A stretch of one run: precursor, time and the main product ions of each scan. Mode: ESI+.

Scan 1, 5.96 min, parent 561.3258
>25%: 561.318, 311.182, 253.141, 369.225, 501.340, 195.099, 487.283
<25%: 429.246, 239.125, 181.083, 297.167, 197.114, 355.209, 427.267

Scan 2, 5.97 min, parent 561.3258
>25%: 487.500, 501.533, 429.454, 369.389, 311.334, 253.259, 427.433
<25%: 543.566, 195.199, 255.247, 371.404, 529.493, 441.457, 313.334

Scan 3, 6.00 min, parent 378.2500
>25%: 360.228, 292.202, 239.198
<25%: 140.143, 266.208, 262.118, 265.212, 294.185, 318.183, 206.775, 99.081, 241.111, 154.851, 115.048

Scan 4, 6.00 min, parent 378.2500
>25%: 292.279, 360.289, 361.263, 239.262
<25%: 266.304, 99.063, 157.128, 333.307, 359.283, 265.292, 123.095, 320.369, 293.319, 262.260

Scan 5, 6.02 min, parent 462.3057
>25%: 445.441, 446.302, 405.406, 400.442, 171.208, 369.358, 418.379, 431.504
<25%: 444.513, 403.406, 172.124, 399.385, 157.130, 197.024

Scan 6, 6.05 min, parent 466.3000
>25%: 448.449, 369.373, 403.373, 385.274, 421.402
<25%: 123.094, 157.119, 449.406, 353.393, 408.440, 293.311, 171.142, 406.455, 447.375

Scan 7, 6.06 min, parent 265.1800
>25%: 247.298
<25%: 219.246, 229.229, 205.261, 248.094, 137.122, 234.233, 149.063, 223.263, 232.264, 119.111, 127.114, 129.158, 177.188

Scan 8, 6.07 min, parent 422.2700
>25%: 377.448, 376.457
<25%: 404.467, 378.336, 364.436, 405.349, 390.416, 362.423, 375.674, 157.125, 386.797, 125.104, 403.660, 109.045

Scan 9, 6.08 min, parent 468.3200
>25%: 450.428, 123.102, 337.307, 371.302
<25%: 451.291, 436.362, 125.158, 405.322, 99.073, 387.388, 423.471, 141.076, 449.445, 407.434

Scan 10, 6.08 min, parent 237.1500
>25%: 219.222, 179.185, 195.118
<25%: 177.219, 219.878, 163.171, 191.206, 123.130, 161.187, 180.038, 121.049, 181.152, 139.137, 137.031

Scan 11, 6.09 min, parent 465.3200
>25%: 447.535, 407.441, 402.428, 448.481, 420.450
<25%: 405.467, 174.066, 446.719, 389.420, 433.356, 409.458, 377.369, 157.183, 364.307

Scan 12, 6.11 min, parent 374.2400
>25%: 311.272, 356.369, 357.285, 291.263, 329.303
<25%: 300.323, 293.334, 123.115, 339.337, 328.666, 342.302, 290.267, 253.247, 169.097

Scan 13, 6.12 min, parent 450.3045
>25%: 392.415, 432.488, 405.399, 369.391
<25%: 123.160, 433.464, 391.477, 99.137, 113.051, 415.487, 431.810, 155.193, 404.400, 125.113

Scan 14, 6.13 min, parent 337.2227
>25%: 321.364, 320.363
<25%: 293.367, 254.298, 226.245, 322.308, 253.227, 101.061, 122.965, 157.082, 275.340

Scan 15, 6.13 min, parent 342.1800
>25%: 325.197, 324.354, 297.282
<25%: 279.252, 213.005, 307.317, 325.859, 241.276, 310.316, 113.088, 258.238, 306.326, 299.096, 265.330

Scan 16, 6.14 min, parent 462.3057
>25%: 399.322, 445.298, 444.448, 417.328
<25%: 381.429, 388.428, 365.376, 386.444, 427.424, 171.155, 430.508, 123.121, 360.398, 169.218

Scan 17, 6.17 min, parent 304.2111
>25%: 286.360, 211.198
<25%: 269.144, 127.093, 260.255, 235.274, 215.019, 185.226, 153.189, 212.113, 141.187, 168.835, 263.272, 146.070

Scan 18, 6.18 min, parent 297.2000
>25%: 279.263, 196.221
<25%: 261.326, 219.239, 237.221, 280.074, 195.192, 269.291, 233.246, 165.176, 102.117, 197.171, 181.232, 238.126

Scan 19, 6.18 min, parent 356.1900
>25%: 339.290, 338.331, 311.312, 293.328, 321.291
<25%: 258.229, 324.284, 299.356, 300.229, 298.365, 282.272, 337.350, 320.388, 275.306

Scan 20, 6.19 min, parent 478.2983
>25%: 461.502, 438.817, 366.436, 160.138, 447.512, 421.391, 403.406
<25%: 415.464, 394.913, 416.494, 434.463, 463.465, 385.451, 402.673

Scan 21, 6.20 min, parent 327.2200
>25%: 295.326, 309.300, 267.325
<25%: 169.118, 177.130, 253.310, 251.127, 211.243, 235.226, 123.163, 285.350, 291.306, 201.236, 283.283

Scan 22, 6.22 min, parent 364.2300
>25%: 346.248, 292.202, 140.143
<25%: 280.165, 319.184, 304.201, 138.128, 224.184, 99.081, 197.165, 123.117, 318.183, 123.081, 149.059

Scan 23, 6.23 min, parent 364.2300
>25%: 346.362, 292.308
<25%: 347.256, 140.182, 197.247, 319.276, 318.369, 280.232, 123.113, 290.339, 345.328, 332.357, 304.292, 317.376

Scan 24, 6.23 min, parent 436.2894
>25%: 391.349, 418.319, 373.339
<25%: 419.329, 292.290, 378.310, 401.380, 390.374, 376.374, 123.143, 392.352, 404.404, 324.358, 337.322

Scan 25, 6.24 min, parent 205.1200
>25%: 163.159, 177.172, 149.144, 135.135, 161.182
<25%: 159.204, 123.160, 119.079, 150.113, 164.049, 178.069, 97.121, 137.135, 161.854

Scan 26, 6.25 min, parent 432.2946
>25%: 415.335, 369.438, 414.396, 387.423, 351.370
<25%: 123.100, 397.410, 400.344, 372.412, 321.164, 311.321, 396.365, 209.227, 355.280

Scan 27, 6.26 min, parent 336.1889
>25%: 253.137, 252.134
<25%: 319.185, 320.197, 292.201, 309.200, 123.080, 137.096, 208.115, 279.158, 136.053, 277.180, 140.143, 149.059

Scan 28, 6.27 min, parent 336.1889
>25%: 319.358, 320.322, 253.251
<25%: 252.228, 309.302, 320.929, 279.324, 179.191, 137.133, 301.304, 123.150, 183.235, 274.312, 259.245

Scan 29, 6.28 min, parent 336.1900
>25%: 318.343, 252.233
<25%: 308.319, 252.839, 319.311, 291.297, 309.201

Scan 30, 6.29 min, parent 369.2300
>25%: 337.407, 311.237, 309.354, 352.384, 295.319, 333.395, 215.248, 251.261, 323.303, 123.166
<25%: 197.200, 327.308, 296.201, 350.790

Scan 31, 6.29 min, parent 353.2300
>25%: 241.280, 335.359, 336.335
<25%: 295.233, 251.285, 179.029, 321.395, 235.299, 223.277, 183.073, 165.155, 137.164, 121.132, 195.194

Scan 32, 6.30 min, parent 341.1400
>25%: 91.082, 323.306, 219.208, 235.231, 309.356, 249.181
<25%: 281.273, 257.233, 111.092, 159.176, 95.101, 123.105, 155.124, 297.328

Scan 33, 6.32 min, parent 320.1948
>25%: 302.316, 303.236
<25%: 246.304, 275.278, 150.183, 288.359, 164.187, 185.108, 151.174, 270.319, 238.182, 149.143, 286.699, 217.166

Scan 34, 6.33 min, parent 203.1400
>25%: 155.184
<25%: 161.181, 140.136, 170.192, 147.168, 143.146, 162.015, 155.988, 100.125, 145.113, 140.883, 125.156, 170.915, 147.980

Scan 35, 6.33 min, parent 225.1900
>25%: 155.118
<25%: 208.169, 113.060, 207.138, 180.174, 149.132, 126.091, 179.143, 155.071, 137.096, 151.112, 189.163, 207.172, 165.127

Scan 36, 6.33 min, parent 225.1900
>25%: 155.168, 207.219, 208.237, 189.236
<25%: 165.172, 167.197, 179.184, 138.183, 151.197, 169.159, 197.203, 126.078, 161.125, 99.080

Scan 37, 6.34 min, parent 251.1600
>25%: 233.236, 123.148
<25%: 215.216, 191.210, 209.186, 193.227, 187.224, 129.119, 205.140, 194.994, 223.264, 234.176, 149.194, 175.113

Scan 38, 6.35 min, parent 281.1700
>25%: 263.268
<25%: 235.238, 223.234, 245.249, 249.163, 221.195, 239.227, 205.179, 264.276, 123.128, 209.208, 207.190, 211.238, 203.236

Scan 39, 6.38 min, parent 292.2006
>25%: 274.253, 209.204
<25%: 275.340, 256.312, 204.257, 236.294, 164.210, 208.258, 246.229, 177.229, 273.308, 149.116, 235.226, 290.250

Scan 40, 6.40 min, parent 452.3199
>25%: 408.249, 361.236, 292.202, 260.152, 210.185
<25%: 332.233, 372.228, 291.194, 360.228, 227.212, 374.244, 288.170, 318.181, 336.192

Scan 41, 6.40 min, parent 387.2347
>25%: 105.070
<25%: 271.094, 197.114, 239.123, 327.180, 271.151, 195.099, 123.042, 123.081, 255.120, 299.179, 139.073, 106.915, 237.145

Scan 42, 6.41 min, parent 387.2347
>25%: 369.341, 370.298, 342.387, 271.178, 324.270, 327.339
<25%: 355.340, 329.369, 255.183, 281.265, 345.234, 299.183, 239.197, 287.327

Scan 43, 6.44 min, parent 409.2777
>25%: 393.361, 392.390, 293.296
<25%: 336.306, 294.276, 292.303, 337.300, 365.336, 333.408, 123.028, 334.402, 270.258, 362.341, 277.249

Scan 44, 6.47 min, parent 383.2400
>25%: 365.412, 338.360, 351.384
<25%: 119.116, 337.367, 366.449, 229.201, 313.364, 323.352, 295.308, 347.356, 195.184, 247.290, 267.285

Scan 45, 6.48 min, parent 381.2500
>25%: 252.134, 336.192
<25%: 318.181, 308.197, 149.060, 140.143, 309.203, 119.085, 277.177, 318.225, 195.099, 119.049, 123.081, 362.237

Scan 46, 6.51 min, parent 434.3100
>25%: 333.289, 389.337, 416.329
<25%: 376.406, 417.330, 371.284, 123.085, 399.401, 360.379, 99.076, 388.431, 353.298, 374.344, 113.146

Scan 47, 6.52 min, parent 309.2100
>25%: 291.309
<25%: 251.215, 249.189, 263.271, 273.330, 225.210, 123.057, 193.104, 207.185, 109.140, 183.155, 235.202, 277.222, 181.138

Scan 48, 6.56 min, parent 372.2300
>25%: 288.263, 354.272, 355.293, 327.278
<25%: 309.284, 289.188, 330.402, 326.367, 269.215, 270.293, 312.347, 291.308, 255.260, 337.377

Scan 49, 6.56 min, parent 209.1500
>25%: 191.216
<25%: 191.922, 180.218, 149.196, 163.145, 151.159, 139.119, 109.082, 123.150, 111.102, 147.117

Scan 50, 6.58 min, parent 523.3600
>25%: 505.465, 447.471, 465.506, 411.311, 408.422, 491.423
<25%: 478.546, 506.426, 123.107, 464.870, 157.158, 460.370, 515.117, 393.426

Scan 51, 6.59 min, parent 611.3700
>25%: 356.070, 355.069, 285.009, 221.084, 286.009, 149.045
<25%: 299.061, 300.062, 239.095, 222.084, 401.984, 281.051, 416.037, 167.055

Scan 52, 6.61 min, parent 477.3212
>25%: 460.447, 433.395, 365.406, 415.356, 378.357, 461.395, 292.258, 446.485, 420.475
<25%: 366.406, 443.375, 391.426, 381.411, 397.432

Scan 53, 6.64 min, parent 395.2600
>25%: 308.196, 350.207, 266.150, 332.196
<25%: 349.231, 319.184, 140.143, 332.241, 339.229, 292.197, 277.177, 123.117, 318.178, 279.157

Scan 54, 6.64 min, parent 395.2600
>25%: 350.276
<25%: 378.335, 319.277, 377.360, 350.934, 335.403, 318.284, 363.325, 376.381, 293.246, 337.373, 332.324, 321.358, 339.408

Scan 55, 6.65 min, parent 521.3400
>25%: 445.389, 463.375, 215.153, 503.523
<25%: 181.202, 409.391, 489.558, 427.415, 461.451, 339.336, 123.093, 476.459, 458.445, 157.142

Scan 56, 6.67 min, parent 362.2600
>25%: 344.331
<25%: 299.297, 345.288, 169.149, 317.328, 123.093, 261.241, 260.186, 157.069, 99.117, 343.412, 181.228, 227.270, 139.089

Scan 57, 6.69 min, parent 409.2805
>25%: 392.386, 292.300
<25%: 293.293, 333.354, 332.342, 364.383, 360.352, 393.191, 361.367

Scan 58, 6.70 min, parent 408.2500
>25%: 332.371, 360.378
<25%: 361.357, 390.399, 362.371, 391.367, 363.386, 333.142, 345.339, 389.459, 373.364, 306.320, 305.365, 374.389

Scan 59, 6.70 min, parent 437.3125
>25%: 293.205, 292.202
<25%: 393.257

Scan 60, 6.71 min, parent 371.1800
>25%: 326.163
<25%: 354.158, 255.120, 255.157, 287.099, 283.187, 243.089

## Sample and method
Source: Homo sapiens
Instrument: LTQ Orbitrap Velos
This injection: method: lipidomics LC-MS/MS positive mode, HSS T3 column, LTQ Orbitrap Velos; treatment: icMERS-CoV infection; material: primary human airway epithelial cells; time: 24 h
Dataset: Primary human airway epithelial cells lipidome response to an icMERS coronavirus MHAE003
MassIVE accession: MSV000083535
